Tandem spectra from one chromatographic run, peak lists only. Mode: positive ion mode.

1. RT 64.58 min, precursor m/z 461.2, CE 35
255.0:2 291.3:25 305.2:1 323.2:100 327.2:2 329.2:2 336.5:1 425.3:1 426.8:2 443.4:4

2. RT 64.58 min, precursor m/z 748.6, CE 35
235.0:19 271.2:38 290.9:35 374.3:11 420.4:30 458.3:35 508.7:23 513.1:46 523.0:13 568.1:100 578.7:28 585.2:39 586.2:32 608.5:30 618.6:35 657.8:48 667.3:22 679.9:23 682.5:84 691.2:53 700.1:76 702.1:22 716.5:82 719.2:29 731.0:59

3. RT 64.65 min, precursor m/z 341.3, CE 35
247.2:1 299.2:1 302.0:2 307.2:4 325.2:100

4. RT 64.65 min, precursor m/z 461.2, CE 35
291.1:24 323.1:100 397.8:2 431.5:2 442.5:2 443.3:1 452.0:2

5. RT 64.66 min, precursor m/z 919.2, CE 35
287.1:100 288.1:68 289.1:22 386.0:1 465.1:2 499.2:6 583.5:2 640.1:1 641.5:2 788.0:4 789.9:2 828.8:2 832.1:3 893.3:3 902.3:2 903.3:3

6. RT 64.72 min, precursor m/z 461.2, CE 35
291.1:21 323.1:100 327.4:1 442.9:2 449.6:1 451.6:2

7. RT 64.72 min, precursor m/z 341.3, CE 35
210.8:1 247.3:2 283.1:2 307.3:3 325.2:100

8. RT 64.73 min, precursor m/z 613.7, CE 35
207.1:16 234.0:17 236.9:41 239.0:54 297.3:28 311.1:38 351.0:38 381.6:19 385.1:26 388.9:14 393.5:14 412.4:44 413.1:15 416.0:13 440.1:20 443.3:19 498.6:65 504.3:19 505.9:14 513.4:27 523.0:36 523.8:28 542.1:21 549.1:65 553.4:16 554.3:39 564.0:48 567.2:38 568.6:53 577.4:34 579.3:26 582.7:19 590.8:29 592.8:15 595.4:100 613.5:38

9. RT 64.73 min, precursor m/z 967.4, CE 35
642.9:37 902.3:35 903.0:38 911.4:35 923.0:100 924.6:16 931.0:22 936.3:57

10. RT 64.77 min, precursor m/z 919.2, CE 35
287.1:100 581.2:1 787.3:1

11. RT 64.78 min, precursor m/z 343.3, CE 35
108.9:2 173.0:1 247.0:1 255.2:2 307.2:5 325.2:100

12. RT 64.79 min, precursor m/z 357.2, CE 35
132.8:1 213.2:1 231.1:1 241.2:1 244.3:1 245.2:4 252.1:1 268.9:1 283.0:2 297.2:2 303.2:1 311.3:2 315.4:2 316.1:1 321.2:6 329.2:1 339.3:100

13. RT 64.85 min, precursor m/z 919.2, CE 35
287.0:100

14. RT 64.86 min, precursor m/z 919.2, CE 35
259.0:1 287.0:100 288.1:42 322.1:2 376.3:2 386.4:3 582.4:1 689.8:2 727.6:1 830.6:1 831.7:1 892.6:1

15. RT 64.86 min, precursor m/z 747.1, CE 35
287.2:13 291.2:41 307.4:19 316.3:43 317.5:24 366.9:33 416.1:11 417.4:7 439.1:8 440.6:30 445.2:12 448.2:29 449.4:21 508.0:13 564.2:31 585.2:9 643.7:18 652.2:26 689.7:13 701.9:30 709.8:51 715.0:42 726.8:15 728.6:100 729.4:76

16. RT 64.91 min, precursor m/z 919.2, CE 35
287.0:100

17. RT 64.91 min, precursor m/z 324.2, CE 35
212.0:4 268.1:100 278.2:1 306.3:1

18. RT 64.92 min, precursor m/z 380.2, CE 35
121.9:3 129.0:1 132.9:2 137.9:3 138.9:1 157.1:2 164.1:1 165.9:3 182.1:1 191.0:2 202.2:1 210.1:1 239.1:1 241.0:16 259.3:2 263.2:2 273.2:4 275.2:14 276.2:26 277.2:2 282.1:7 286.1:1 289.8:5 295.3:2 296.2:2 302.3:3 308.2:4 316.2:5 324.2:2 334.2:100 335.3:24 339.3:2 345.2:3 361.5:3 362.2:17 363.0:4

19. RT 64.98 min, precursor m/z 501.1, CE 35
162.7:10 195.1:12 252.2:7 256.1:11 279.4:12 285.2:6 291.3:8 295.5:6 300.3:5 321.0:53 325.0:12 329.2:12 335.4:6 339.0:17 340.1:7 351.0:7 353.2:8 357.0:5 363.1:13 369.4:7 370.2:5 371.3:6 380.8:6 383.4:5 386.0:7 402.3:9 415.3:4 432.0:10 436.9:4 442.3:15 455.1:16 461.9:7 470.9:4 483.0:100 484.0:7 487.2:6

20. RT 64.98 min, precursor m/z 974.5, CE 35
317.3:25 403.1:65 491.4:26 688.5:35 742.0:29 930.7:30 938.4:68 956.4:100

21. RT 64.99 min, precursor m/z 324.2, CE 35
212.1:4 268.1:100 306.1:2

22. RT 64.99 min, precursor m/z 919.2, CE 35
287.1:100 288.1:31 582.3:1 778.3:2

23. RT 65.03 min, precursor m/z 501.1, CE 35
162.9:29 193.2:12 197.0:4 200.0:5 241.1:4 242.0:6 251.2:7 254.9:6 285.4:11 291.0:5 302.9:26 308.3:6 311.3:4 320.8:48 324.9:8 338.8:72 341.1:20 346.2:4 347.2:5 357.1:13 368.7:6 380.2:42 393.3:7 395.1:5 411.2:4 423.4:5 427.3:9 428.9:10 437.7:7 439.2:10 457.1:5 473.5:9 482.8:100 483.8:15 487.4:22 492.2:8

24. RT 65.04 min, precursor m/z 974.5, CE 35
303.1:73 743.9:18 780.4:47 835.1:100 937.1:26

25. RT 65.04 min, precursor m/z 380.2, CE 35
121.9:1 136.0:1 136.9:2 137.9:2 138.9:1 182.1:1 204.0:3 210.0:1 212.1:1 216.2:1 218.2:1 230.1:1 240.3:1 241.3:5 258.3:1 262.1:2 275.2:4 276.2:21 277.3:6 282.1:2 283.1:1 288.2:1 295.0:2 296.2:2 300.5:1 308.3:1 334.2:100 335.2:14 338.9:1 346.2:2 350.0:1 352.2:1 362.2:8 363.3:3

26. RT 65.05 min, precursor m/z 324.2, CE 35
212.0:3 268.1:100

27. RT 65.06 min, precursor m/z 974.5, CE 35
913.3:42 915.6:52 927.6:100 955.8:67

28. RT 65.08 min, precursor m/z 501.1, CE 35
162.9:64 170.8:8 181.1:10 197.1:28 249.3:14 253.1:15 289.2:11 298.2:11 302.8:31 306.3:16 307.3:20 311.2:13 314.2:11 318.3:8 320.8:82 324.6:22 327.2:10 339.0:90 339.9:9 357.0:31 366.7:15 380.3:100 400.0:19 403.1:15 409.4:9 411.2:15 412.0:10 422.4:12 427.1:16 441.4:29 442.8:7 465.0:13 467.4:39 471.0:24 482.1:26 482.9:96

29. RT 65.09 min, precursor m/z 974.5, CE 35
456.0:7 676.1:29 688.1:10 845.6:100 901.5:38 902.2:38 920.2:16

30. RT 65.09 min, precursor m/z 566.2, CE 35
249.4:1 250.1:2 269.1:5 291.2:2 297.2:1 334.2:1 362.1:2 419.3:9 420.3:1 437.2:100 491.2:19 548.2:16

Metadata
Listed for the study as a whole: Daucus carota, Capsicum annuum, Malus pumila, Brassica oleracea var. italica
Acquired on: LTQ-FT (Thermo Fisher Scientific)
Sample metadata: organism: Daucus carota; tissue: root; isolate: KDRI2022_SE62_KP004
Study: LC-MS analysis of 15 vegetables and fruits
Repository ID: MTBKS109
